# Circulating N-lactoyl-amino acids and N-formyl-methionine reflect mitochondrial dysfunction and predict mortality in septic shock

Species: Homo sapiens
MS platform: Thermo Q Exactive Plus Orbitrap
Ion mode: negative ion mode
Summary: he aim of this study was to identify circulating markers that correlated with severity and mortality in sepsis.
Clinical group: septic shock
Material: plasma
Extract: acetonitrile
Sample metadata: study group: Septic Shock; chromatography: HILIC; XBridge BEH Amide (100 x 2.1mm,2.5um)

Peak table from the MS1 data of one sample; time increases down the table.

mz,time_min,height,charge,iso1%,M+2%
547.169,5.24,6.4e5,-,-,-
125.018,5.24,4.4e5,-,-,-
112.986,5.24,3.7e5,-,-,-
130.051,5.24,3.3e5,-,-,-
193.072,5.24,2.4e5,-,-,-
215.068,5.24,1.5e5,-,-,-
99.020,5.24,1.5e5,-,-,-
122.025,5.24,1.1e5,-,-,-
464.208,5.25,5.0e5,-,-,-
319.067,5.25,4.6e5,-,-,-
222.077,5.25,2.8e5,-,-,-
283.141,5.25,1.8e5,-,-,-
114.934,5.25,1.1e5,-,-,-
192.088,5.25,1.0e5,-,-,-
124.015,5.27,6.6e5,-,-,-
267.110,5.27,5.4e5,-,-,-
189.003,5.27,4.9e5,-,-,-
145.014,5.27,4.6e5,-,-,-
160.089,5.27,4.4e5,-,-,-
234.135,5.27,3.3e5,-,-,-
353.105,5.27,2.6e5,-,-,-
345.069,5.27,1.9e5,-,-,-
112.040,5.27,1.7e5,-,-,-
195.051,5.27,1.6e5,-,-,-
159.041,5.27,1.4e5,-,-,-
211.028,5.27,1.4e5,-,-,-
111.031,5.27,1.3e5,-,-,-
174.041,5.27,1.3e5,-,-,-
97.005,5.27,1.2e5,-,-,-
346.080,5.27,1.0e5,-,-,-
81.009,5.27,9.6e4,-,-,-
226.039,5.27,7.5e4,-,-,-
157.087,5.27,7.2e4,-,-,-
132.021,5.27,7.1e4,-,-,-
191.020,5.29,4.8e5,-,-,-
112.999,5.29,4.4e5,-,-,-
278.981,5.29,4.1e5,-,-,-
200.986,5.29,2.9e5,-,-,-
87.020,5.29,2.8e5,-,-,-
331.054,5.29,2.4e5,-,-,-
96.960,5.29,2.3e5,-,-,-
245.043,5.29,2.3e5,-,-,-
187.098,5.29,2.1e5,-,-,-
122.000,5.29,1.9e5,-,-,-
373.006,5.29,1.8e5,-,-,-
117.929,5.29,1.6e5,-,-,-
140.010,5.29,1.5e5,-,-,-
548.044,5.29,1.3e5,-,-,-
88.988,5.29,1.3e5,-,-,-
285.002,5.29,1.2e5,-,-,-
140.030,5.29,1.0e5,-,-,-
143.071,5.29,7.8e4,-,-,-
129.092,5.29,6.9e4,-,-,-
373.045,5.29,6.7e4,-,-,-
96.970,5.29,6.2e4,-,-,-
144.030,5.31,5.0e5,-,-,-
166.951,5.31,3.9e5,-,-,-
134.895,5.31,3.2e5,-,-,-
334.042,5.31,2.5e5,-,-,-
209.067,5.31,1.7e5,-,-,-
503.143,5.31,1.4e5,-,-,-
214.931,5.31,9.4e4,-,-,-
171.041,5.31,5.2e4,-,-,-
328.104,5.33,4.1e5,-,-,-
224.980,5.33,3.7e5,-,-,-
379.013,5.33,2.5e5,-,-,-
419.068,5.33,1.4e5,-,-,-
226.977,5.33,1.1e5,-,-,-
115.015,5.33,6.3e4,-,-,-
130.041,5.33,3.7e4,-,-,-
74.033,5.33,3.7e4,-,-,-
155.002,5.35,7.4e5,1,11,-
160.062,5.35,6.0e5,-,-,-
88.041,5.35,3.7e5,-,-,-
135.036,5.35,3.0e5,-,-,-
147.030,5.35,2.7e5,-,-,-
116.973,5.35,2.6e5,-,-,-
135.083,5.35,2.4e5,-,-,-
172.958,5.35,1.3e5,-,-,-
118.970,5.35,1.1e5,-,-,-
143.108,5.35,1.1e5,-,-,-
325.041,5.35,1.1e5,-,-,-
135.038,5.35,1.0e5,-,-,-
246.962,5.35,9.1e4,-,-,-
283.264,5.35,8.6e4,-,-,-
283.030,5.35,7.1e4,-,-,-
293.069,5.35,6.8e4,-,-,-
92.026,5.35,6.7e4,-,-,-
135.971,5.35,4.4e4,-,-,-
394.136,5.37,3.5e5,-,-,-
99.007,5.37,2.5e5,-,-,-
157.062,5.37,2.0e5,-,-,-
359.120,5.37,1.5e5,-,-,-
159.077,5.37,1.3e5,-,-,-
378.150,5.37,7.1e4,-,-,-
264.998,5.37,5.8e4,-,-,-
115.051,5.37,5.2e4,-,-,-
117.058,5.37,5.0e4,-,-,-
253.057,5.40,2.5e5,-,-,-
146.082,5.40,1.2e5,-,-,-
